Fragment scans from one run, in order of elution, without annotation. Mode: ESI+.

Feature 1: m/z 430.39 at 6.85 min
65.22=32%
88.27=25%
133.10=25%
138.92=46%
147.22=34%
186.40=45%
211.05=30%
261.93=27%
285.01=32%
303.20=38%
311.29=100%
311.34=27%
312.30=28%
327.10=31%
350.22=31%
363.20=27%
378.21=30%
415.10=27%

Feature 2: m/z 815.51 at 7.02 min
155.97=27%
209.15=27%
226.94=24%
243.12=26%
368.90=27%
408.85=31%
463.20=23%
479.24=22%
480.80=24%
494.95=29%
501.63=21%
545.81=26%
557.50=24%
592.96=24%
597.71=24%
708.83=27%
815.51=100%
815.58=27%

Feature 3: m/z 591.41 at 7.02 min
70.41=18%
135.00=12%
139.01=21%
193.08=20%
220.93=19%
240.92=23%
277.13=28%
280.15=20%
291.22=22%
298.95=16%
318.20=20%
322.25=14%
323.14=13%
360.85=19%
482.21=21%
501.24=13%
589.40=16%
591.41=100%

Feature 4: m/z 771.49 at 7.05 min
156.08=14%
158.97=12%
173.09=12%
226.41=14%
243.11=15%
288.01=13%
313.86=12%
315.17=12%
362.19=14%
362.91=12%
404.02=12%
413.17=12%
421.24=12%
461.20=13%
521.36=12%
587.59=12%
771.48=100%
771.59=12%

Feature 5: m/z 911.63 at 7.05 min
223.06=25%
281.43=24%
355.02=24%
362.94=30%
466.87=26%
485.45=39%
520.38=43%
541.81=41%
543.18=23%
585.56=26%
612.27=29%
704.19=26%
784.20=26%
790.16=29%
858.67=27%
908.41=39%
911.62=57%
911.64=100%

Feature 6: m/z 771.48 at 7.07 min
69.08=24%
133.09=17%
155.07=15%
158.97=18%
226.95=27%
244.12=15%
345.24=15%
384.51=18%
403.23=23%
419.32=17%
420.23=16%
452.84=16%
527.19=15%
685.38=20%
731.58=15%
741.42=18%
768.44=19%
771.50=100%

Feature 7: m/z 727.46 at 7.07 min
80.12=14%
215.13=10%
243.12=11%
274.20=10%
279.20=14%
331.18=12%
347.17=10%
365.16=10%
479.24=10%
551.30=12%
575.27=10%
602.77=14%
641.43=13%
644.23=10%
655.39=13%
727.46=100%
727.58=18%
727.63=11%

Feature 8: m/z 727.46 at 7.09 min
172.57=12%
188.45=14%
227.13=14%
264.78=12%
276.12=12%
287.15=11%
331.18=12%
426.72=13%
433.96=12%
445.25=11%
507.28=12%
540.92=13%
553.26=12%
641.35=13%
641.95=12%
673.69=12%
727.46=100%
727.56=12%

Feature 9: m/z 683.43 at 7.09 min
140.96=14%
197.36=19%
201.08=17%
259.14=16%
282.91=15%
308.20=15%
341.21=15%
354.19=19%
387.18=15%
403.18=15%
420.24=16%
424.06=18%
504.86=18%
546.35=15%
596.31=16%
611.37=16%
683.33=20%
683.43=100%

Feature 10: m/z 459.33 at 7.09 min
121.06=16%
168.69=23%
175.03=21%
184.06=21%
235.12=18%
255.12=17%
276.91=13%
287.11=15%
293.17=16%
311.17=15%
317.73=15%
323.67=21%
332.88=17%
382.92=15%
393.21=14%
402.13=15%
404.74=8%
459.33=100%

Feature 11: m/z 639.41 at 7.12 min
57.97=10%
71.88=8%
170.10=9%
205.09=7%
243.13=9%
283.26=7%
331.15=7%
382.88=9%
391.19=6%
419.25=7%
431.83=7%
502.83=8%
513.26=6%
553.30=10%
621.13=7%
637.35=10%
637.39=6%
639.41=100%

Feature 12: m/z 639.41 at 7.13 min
109.10=6%
112.06=8%
114.53=8%
121.98=6%
130.02=6%
171.06=8%
172.06=7%
243.12=10%
271.15=7%
287.14=10%
303.14=6%
371.16=10%
513.27=7%
553.29=13%
554.29=6%
555.32=12%
639.41=100%
639.48=15%

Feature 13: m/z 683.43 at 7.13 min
149.01=18%
178.98=20%
205.13=17%
226.96=29%
246.10=17%
348.90=20%
373.27=19%
376.20=22%
431.08=21%
442.53=23%
576.98=20%
597.35=21%
599.33=22%
621.40=17%
634.78=19%
659.77=23%
667.40=19%
683.43=100%

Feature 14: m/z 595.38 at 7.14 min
109.10=17%
131.11=16%
184.07=16%
187.24=22%
200.11=17%
226.94=16%
235.12=20%
308.89=18%
334.16=18%
349.18=20%
361.86=17%
388.20=18%
440.29=18%
463.31=15%
504.79=19%
519.34=15%
593.34=16%
595.38=100%

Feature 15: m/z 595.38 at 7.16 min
70.93=8%
121.67=7%
125.06=9%
164.62=9%
186.11=8%
199.10=7%
215.09=7%
230.10=8%
235.14=8%
243.12=9%
247.29=7%
287.17=10%
289.14=10%
321.18=8%
354.85=10%
549.21=7%
595.38=100%
595.52=9%

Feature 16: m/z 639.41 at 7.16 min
135.00=23%
156.07=34%
165.61=29%
200.10=27%
213.04=30%
215.10=39%
226.94=25%
232.09=33%
287.15=28%
307.96=23%
375.19=24%
391.19=26%
438.27=23%
553.30=24%
568.29=23%
639.24=32%
639.41=100%
639.59=31%

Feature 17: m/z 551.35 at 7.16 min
91.74=18%
155.07=19%
221.11=18%
229.11=23%
255.14=19%
255.39=25%
263.12=21%
277.14=21%
290.30=19%
294.17=17%
299.18=18%
403.24=21%
479.26=18%
504.12=18%
534.44=18%
548.38=18%
549.38=26%
551.36=100%

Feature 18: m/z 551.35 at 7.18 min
46.56=12%
111.04=9%
127.04=9%
128.94=11%
140.06=10%
156.07=11%
157.08=11%
199.09=12%
259.11=11%
302.01=9%
320.93=11%
415.89=10%
463.26=10%
465.23=10%
471.10=10%
496.92=10%
549.33=20%
551.35=100%

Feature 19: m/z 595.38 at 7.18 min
172.07=19%
186.88=19%
214.12=17%
243.12=17%
262.09=18%
309.18=16%
331.18=17%
370.86=18%
374.12=19%
475.23=19%
482.84=17%
496.81=19%
503.32=24%
509.28=28%
576.08=23%
579.76=17%
593.34=22%
595.38=100%

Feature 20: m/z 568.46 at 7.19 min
54.73=15%
130.21=16%
158.96=17%
161.12=15%
172.09=16%
226.94=15%
311.29=39%
311.34=16%
312.30=13%
313.23=13%
313.29=14%
339.23=17%
368.35=100%
369.37=13%
496.36=13%
548.67=13%
551.87=14%
566.35=15%

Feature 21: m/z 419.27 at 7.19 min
131.67=20%
145.52=19%
158.05=28%
179.95=16%
185.13=18%
199.09=17%
209.48=14%
262.90=21%
276.80=15%
293.14=17%
302.89=24%
309.18=22%
319.21=22%
349.15=19%
416.33=23%
417.19=24%
417.36=23%
419.27=100%

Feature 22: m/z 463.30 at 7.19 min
112.05=36%
121.06=36%
127.03=36%
188.07=36%
193.15=29%
215.65=37%
244.12=36%
252.13=40%
307.15=45%
313.88=34%
334.21=31%
337.16=36%
366.82=30%
395.04=34%
401.16=31%
460.35=29%
463.29=100%
463.37=44%

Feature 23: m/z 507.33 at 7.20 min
112.05=20%
133.10=10%
165.09=11%
171.07=11%
175.15=10%
188.07=10%
199.10=11%
226.95=11%
353.16=10%
365.01=15%
389.26=12%
413.85=13%
421.21=22%
426.79=12%
447.22=10%
491.31=12%
505.34=23%
507.33=100%

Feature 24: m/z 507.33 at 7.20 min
95.15=8%
102.36=7%
112.05=7%
127.04=7%
133.10=7%
141.07=7%
157.56=9%
171.07=13%
226.95=9%
228.64=9%
232.10=15%
244.13=8%
261.13=7%
354.22=8%
421.21=9%
429.21=8%
435.22=7%
507.33=100%

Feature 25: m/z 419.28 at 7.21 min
108.09=27%
127.03=32%
155.07=24%
210.89=18%
222.90=24%
226.95=22%
297.32=26%
307.22=19%
317.32=21%
322.32=29%
334.17=18%
371.04=20%
376.23=19%
393.91=19%
417.25=19%
419.23=24%
419.28=100%
419.35=26%

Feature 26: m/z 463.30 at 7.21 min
171.07=13%
186.08=9%
207.03=12%
215.08=10%
217.13=10%
237.11=11%
243.11=14%
256.00=12%
295.17=11%
307.14=13%
361.19=10%
377.19=19%
425.33=9%
437.19=10%
460.32=10%
461.26=13%
463.30=100%
463.37=10%

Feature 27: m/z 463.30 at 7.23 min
82.05=4%
98.03=4%
111.04=10%
127.04=8%
144.59=5%
171.07=8%
181.08=5%
186.09=5%
199.13=6%
200.09=5%
215.09=7%
218.99=4%
253.53=5%
338.15=4%
377.19=8%
400.54=4%
462.92=5%
463.30=100%

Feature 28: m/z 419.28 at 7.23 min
62.65=9%
83.78=7%
98.03=6%
111.08=8%
112.05=8%
127.05=10%
128.06=7%
131.54=6%
176.73=6%
233.49=7%
286.87=7%
293.13=12%
294.16=7%
323.88=7%
333.17=6%
379.19=6%
389.22=7%
419.27=100%

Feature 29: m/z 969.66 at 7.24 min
140.96=34%
205.10=21%
219.09=21%
288.91=28%
393.26=20%
425.88=25%
485.78=20%
491.14=20%
537.35=20%
567.89=29%
576.79=20%
674.79=25%
694.73=22%
709.85=21%
719.71=23%
752.43=30%
774.40=23%
969.67=100%

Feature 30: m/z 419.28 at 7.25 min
55.91=5%
111.04=6%
112.07=6%
127.04=8%
144.25=6%
173.08=6%
174.99=6%
222.47=7%
231.15=6%
292.12=5%
293.13=10%
320.61=7%
321.16=6%
327.16=6%
333.17=6%
340.23=5%
417.14=6%
419.28=100%

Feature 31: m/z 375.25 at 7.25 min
68.76=10%
98.98=10%
127.04=7%
128.52=13%
140.96=9%
148.05=11%
163.41=11%
177.00=10%
248.10=13%
249.11=10%
253.20=7%
274.74=9%
289.27=9%
296.25=7%
303.19=13%
357.25=8%
375.25=100%
375.31=9%

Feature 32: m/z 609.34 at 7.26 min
135.01=14%
135.15=17%
148.09=20%
180.44=21%
191.10=14%
200.95=17%
226.95=18%
249.12=17%
371.17=18%
432.33=15%
435.25=16%
605.89=16%
606.73=17%
607.36=22%
609.21=19%
609.34=100%
609.44=17%
609.73=17%

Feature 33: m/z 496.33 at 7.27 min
131.18=34%
158.96=43%
163.15=28%
224.92=28%
267.12=18%
277.13=26%
331.25=25%
332.22=17%
338.90=29%
368.35=24%
374.28=21%
407.24=28%
419.87=22%
429.31=24%
449.82=35%
496.26=19%
496.33=87%
496.34=100%

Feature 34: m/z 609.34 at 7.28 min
101.06=11%
135.03=16%
190.08=17%
203.82=10%
284.88=13%
292.91=13%
302.14=14%
305.22=17%
357.08=13%
362.28=13%
370.29=14%
371.15=13%
381.17=10%
418.83=15%
515.74=14%
606.44=11%
607.32=12%
609.34=100%

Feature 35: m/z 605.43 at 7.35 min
203.10=22%
214.74=21%
226.96=21%
243.15=22%
248.19=21%
269.08=23%
277.14=23%
320.18=23%
332.82=22%
361.26=26%
374.93=33%
411.29=22%
467.85=26%
469.16=25%
520.31=27%
545.49=29%
564.08=21%
605.41=100%

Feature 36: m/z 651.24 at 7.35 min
167.35=21%
226.95=20%
228.37=18%
243.94=21%
249.14=18%
262.07=18%
263.08=36%
264.89=25%
320.86=20%
351.23=20%
371.24=19%
407.28=23%
625.73=20%
648.39=20%
648.45=23%
649.45=51%
651.24=100%
651.27=29%

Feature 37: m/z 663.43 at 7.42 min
72.90=64%
124.61=78%
158.97=61%
184.07=80%
226.95=71%
235.20=72%
242.93=70%
335.21=83%
347.19=61%
361.29=100%
374.85=97%
406.26=62%
516.44=65%
550.19=64%
601.45=81%
660.60=58%
661.41=72%
663.43=99%

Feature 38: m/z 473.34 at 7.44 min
123.00=26%
150.85=24%
157.06=23%
184.12=22%
200.95=27%
235.12=22%
254.89=33%
261.17=20%
281.15=30%
323.12=21%
351.12=21%
369.14=20%
390.09=25%
413.22=25%
429.27=27%
471.27=22%
473.35=100%
473.38=36%

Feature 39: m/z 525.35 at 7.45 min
60.29=27%
107.97=25%
133.08=23%
158.97=18%
162.94=27%
184.88=19%
191.14=19%
193.08=29%
203.18=20%
214.74=19%
291.19=21%
303.24=18%
322.86=18%
389.16=25%
389.26=18%
423.26=17%
472.32=19%
525.35=100%

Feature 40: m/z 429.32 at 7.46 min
105.07=17%
114.00=15%
158.96=20%
174.36=12%
178.87=18%
207.11=19%
221.76=15%
226.94=12%
233.11=17%
254.17=14%
295.15=16%
311.29=14%
349.21=15%
359.15=15%
426.65=24%
427.54=12%
429.21=15%
429.32=100%

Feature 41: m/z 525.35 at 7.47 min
123.05=24%
124.12=28%
132.12=22%
183.79=21%
184.88=22%
190.11=20%
222.91=17%
287.08=25%
322.86=19%
339.30=17%
362.84=17%
431.51=23%
462.82=27%
463.39=17%
492.30=22%
522.41=18%
525.28=17%
525.35=100%

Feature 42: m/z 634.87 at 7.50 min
123.12=21%
158.97=100%
226.95=35%
249.16=33%
253.13=28%
259.06=25%
335.19=22%
344.83=26%
371.19=24%
371.24=22%
390.25=35%
455.39=27%
489.32=27%
551.27=26%
598.86=22%
598.93=24%
613.37=33%
631.53=25%

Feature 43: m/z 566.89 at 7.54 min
67.43=29%
151.14=27%
158.96=100%
212.98=27%
226.95=22%
228.01=25%
248.14=29%
252.51=33%
283.80=25%
335.22=25%
371.16=28%
425.21=27%
452.17=23%
497.30=23%
522.78=22%
563.34=22%
563.41=23%
565.29=28%

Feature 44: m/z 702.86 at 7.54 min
51.29=31%
99.64=24%
132.99=28%
158.96=54%
181.08=25%
182.82=21%
226.95=100%
227.96=26%
237.12=21%
297.97=24%
305.18=37%
343.24=37%
362.92=23%
371.16=27%
399.23=23%
456.79=22%
461.20=22%
700.51=28%

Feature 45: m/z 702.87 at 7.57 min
90.98=25%
99.13=32%
158.96=32%
162.94=23%
173.04=25%
183.76=22%
226.95=100%
239.88=22%
240.92=22%
293.10=21%
363.20=22%
457.28=24%
460.31=22%
536.83=35%
657.31=22%
666.40=26%
680.07=29%
700.51=31%

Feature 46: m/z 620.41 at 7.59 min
74.12=34%
104.43=37%
157.60=32%
172.06=43%
175.63=38%
215.49=47%
238.09=30%
240.93=30%
257.15=33%
303.22=29%
356.70=40%
403.27=33%
488.84=37%
544.05=40%
617.32=36%
618.40=30%
618.73=31%
620.42=100%

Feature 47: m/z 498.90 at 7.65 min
80.60=27%
144.50=23%
149.07=11%
158.96=100%
181.31=21%
226.95=46%
251.12=16%
252.87=22%
252.91=8%
264.18=22%
289.12=25%
311.12=12%
314.84=13%
322.87=20%
368.35=22%
372.16=19%
385.16=18%
429.32=12%

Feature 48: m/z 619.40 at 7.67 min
90.98=84%
122.07=75%
145.98=84%
193.08=75%
232.17=63%
263.12=73%
333.20=63%
333.28=65%
335.17=90%
358.54=70%
423.33=75%
481.25=63%
547.38=78%
585.37=76%
598.53=62%
617.46=62%
617.63=73%
619.42=100%

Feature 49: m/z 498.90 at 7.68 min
137.10=25%
158.96=34%
160.97=31%
226.95=100%
226.97=31%
259.13=30%
288.92=25%
312.90=31%
366.89=45%
415.33=22%
441.29=42%
445.79=32%
479.28=30%
483.34=29%
485.35=26%
496.82=33%
497.34=40%
499.30=33%

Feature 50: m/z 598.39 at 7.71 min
113.06=38%
151.14=23%
198.13=27%
226.95=31%
227.13=28%
261.19=25%
275.16=29%
277.96=28%
355.83=25%
370.23=31%
395.26=27%
408.57=23%
445.34=26%
512.36=30%
542.34=23%
587.03=35%
598.40=100%
598.69=29%

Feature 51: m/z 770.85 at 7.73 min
72.20=21%
74.93=24%
163.11=20%
166.12=20%
172.14=22%
226.95=100%
294.94=20%
322.87=21%
344.85=19%
371.15=20%
517.47=24%
542.94=20%
567.12=20%
583.39=23%
634.46=22%
647.74=20%
738.49=24%
768.73=22%

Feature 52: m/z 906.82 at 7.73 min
119.58=23%
142.71=16%
147.22=17%
158.96=55%
187.50=17%
207.11=28%
220.95=18%
226.95=100%
294.94=19%
371.17=22%
430.91=18%
459.82=17%
497.14=19%
587.76=22%
588.29=19%
638.77=17%
657.35=20%
757.67=19%

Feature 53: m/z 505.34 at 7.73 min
64.13=30%
124.10=27%
136.05=65%
172.54=33%
177.08=28%
184.88=28%
219.02=32%
277.13=33%
277.14=29%
371.16=30%
373.17=30%
419.28=36%
435.23=30%
443.34=32%
467.36=34%
503.30=28%
505.32=54%
505.34=100%

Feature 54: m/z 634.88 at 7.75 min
123.04=31%
158.97=52%
177.16=26%
226.95=100%
237.11=25%
294.93=22%
296.89=25%
321.18=27%
327.87=24%
353.16=22%
362.84=23%
372.81=27%
390.21=22%
475.33=28%
517.40=26%
523.33=28%
599.39=27%
631.26=22%

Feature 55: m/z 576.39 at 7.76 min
158.96=35%
185.89=42%
191.07=35%
227.09=35%
239.56=31%
240.91=32%
269.13=46%
319.14=32%
330.15=42%
347.25=40%
371.18=66%
371.28=41%
372.16=67%
441.29=32%
461.81=42%
515.34=41%
523.83=39%
576.40=100%

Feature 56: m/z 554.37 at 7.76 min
55.58=17%
148.44=22%
151.14=19%
153.13=25%
216.94=25%
240.92=26%
262.94=22%
341.27=22%
344.12=26%
366.89=18%
380.28=19%
380.85=18%
384.82=21%
414.29=22%
417.25=23%
447.34=21%
489.24=18%
554.36=100%

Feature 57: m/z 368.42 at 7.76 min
68.54=7%
123.04=26%
243.01=32%
255.13=20%
296.54=6%
324.32=21%
361.64=16%
365.81=26%
368.42=100%
368.64=8%

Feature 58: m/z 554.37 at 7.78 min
115.07=21%
135.00=24%
135.12=16%
153.10=27%
173.05=22%
215.03=22%
280.90=18%
350.95=22%
359.31=24%
362.88=26%
413.24=20%
433.93=25%
456.26=21%
458.79=26%
496.77=17%
497.33=17%
532.01=22%
554.37=100%

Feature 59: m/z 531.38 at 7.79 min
107.05=31%
123.05=30%
162.94=31%
189.05=29%
189.12=28%
197.14=29%
268.22=31%
280.88=27%
331.24=25%
349.84=33%
354.63=29%
445.35=31%
470.36=33%
483.53=32%
515.35=29%
526.30=31%
529.40=38%
531.38=100%

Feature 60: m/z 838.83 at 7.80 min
56.59=21%
108.03=22%
125.19=28%
158.97=47%
226.89=30%
226.95=100%
226.99=22%
362.92=56%
377.23=22%
407.22=20%
430.92=23%
449.07=22%
456.96=21%
555.17=22%
596.44=23%
633.78=24%
814.87=24%
820.57=23%

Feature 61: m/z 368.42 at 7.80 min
124.60=11%
169.22=15%
301.15=13%
365.04=6%
368.42=100%

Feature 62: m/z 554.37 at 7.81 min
135.00=18%
187.03=25%
189.04=21%
217.09=26%
226.98=17%
262.90=19%
485.31=18%
507.99=16%
515.37=16%
520.32=23%
539.41=17%
551.34=19%
551.63=19%
552.63=23%
554.10=23%
554.29=17%
554.37=100%
554.65=16%

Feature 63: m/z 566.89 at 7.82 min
87.79=32%
90.97=22%
109.65=20%
158.84=28%
158.97=52%
160.97=19%
162.93=23%
163.94=26%
192.18=19%
226.95=100%
261.15=21%
322.87=29%
446.56=23%
481.30=24%
520.28=26%
532.35=22%
564.31=18%
564.38=18%

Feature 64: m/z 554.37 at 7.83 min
86.41=16%
145.01=14%
194.09=17%
196.13=23%
203.00=16%
213.02=17%
230.92=19%
303.14=23%
312.87=17%
366.91=19%
367.17=20%
368.83=18%
463.27=13%
485.26=15%
488.33=14%
552.37=15%
554.13=18%
554.38=100%

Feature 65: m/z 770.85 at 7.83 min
51.09=25%
97.07=29%
200.08=26%
226.72=28%
226.95=100%
227.95=37%
277.11=29%
320.18=26%
344.20=32%
362.92=32%
405.12=27%
427.33=27%
447.27=28%
525.31=24%
751.75=26%
767.61=27%
770.96=27%
771.00=25%

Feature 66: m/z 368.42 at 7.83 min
47.49=17%
138.63=16%
139.01=23%
165.10=21%
175.03=11%
175.05=6%
197.08=15%
197.52=15%
223.27=18%
229.84=14%
259.11=26%
299.19=11%
302.14=14%
340.04=15%
364.18=20%
368.42=100%

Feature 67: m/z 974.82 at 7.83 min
48.92=39%
158.99=28%
193.11=36%
209.98=34%
226.95=100%
303.15=29%
362.93=43%
427.90=28%
428.88=27%
430.91=66%
497.31=26%
497.96=34%
515.21=27%
592.82=27%
641.78=32%
730.81=36%
738.77=27%
769.57=26%

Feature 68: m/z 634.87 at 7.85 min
90.97=34%
102.49=29%
113.72=28%
143.06=23%
153.06=34%
158.96=47%
220.09=34%
222.91=29%
226.95=100%
227.96=31%
230.92=35%
245.11=31%
273.19=26%
502.63=30%
516.35=24%
530.64=26%
598.91=49%
631.92=39%

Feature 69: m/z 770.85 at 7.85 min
91.97=15%
158.96=28%
220.72=16%
226.95=100%
227.96=14%
228.96=15%
294.94=18%
319.13=14%
333.18=16%
333.28=14%
349.20=15%
362.93=23%
375.30=15%
430.91=16%
534.54=14%
589.12=15%
767.41=14%
768.50=15%

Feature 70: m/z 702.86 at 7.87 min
90.99=12%
121.34=13%
158.96=43%
159.98=16%
226.95=100%
227.95=13%
294.93=27%
305.24=16%
309.45=13%
371.16=13%
403.32=14%
502.87=12%
555.35=13%
659.28=25%
660.29=18%
692.84=14%
698.94=20%
699.63=13%

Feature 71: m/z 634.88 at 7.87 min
63.38=36%
68.31=30%
90.97=49%
104.39=30%
124.39=30%
158.96=98%
226.95=100%
261.06=30%
266.14=34%
337.03=30%
351.23=29%
434.07=31%
459.28=33%
469.10=38%
526.18=29%
581.23=43%
616.42=29%
623.86=37%

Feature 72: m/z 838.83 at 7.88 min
66.51=13%
147.77=18%
158.96=44%
204.96=14%
226.95=100%
240.84=15%
277.17=16%
295.97=15%
362.92=44%
401.30=25%
430.91=16%
433.87=13%
548.84=15%
570.89=14%
627.71=14%
634.45=13%
821.57=13%
838.66=16%

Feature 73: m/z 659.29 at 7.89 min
95.60=5%
158.96=9%
226.95=6%
253.87=5%
261.65=5%
319.22=5%
386.19=5%
391.17=6%
457.82=5%
460.80=5%
470.11=5%
622.38=5%
640.41=6%
656.59=5%
659.16=6%
659.29=100%
659.40=7%
659.48=5%

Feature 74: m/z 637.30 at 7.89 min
141.07=18%
163.02=25%
175.01=16%
226.95=30%
227.04=18%
239.05=14%
295.11=16%
337.02=76%
393.09=74%
469.12=20%
470.10=14%
525.18=63%
526.18=36%
581.24=100%
582.24=65%
583.25=18%
637.31=19%
637.39=14%

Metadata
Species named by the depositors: Actinomyces
MS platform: maXis
Study: ICBG Stuffs Upload
Keywords: proteomics
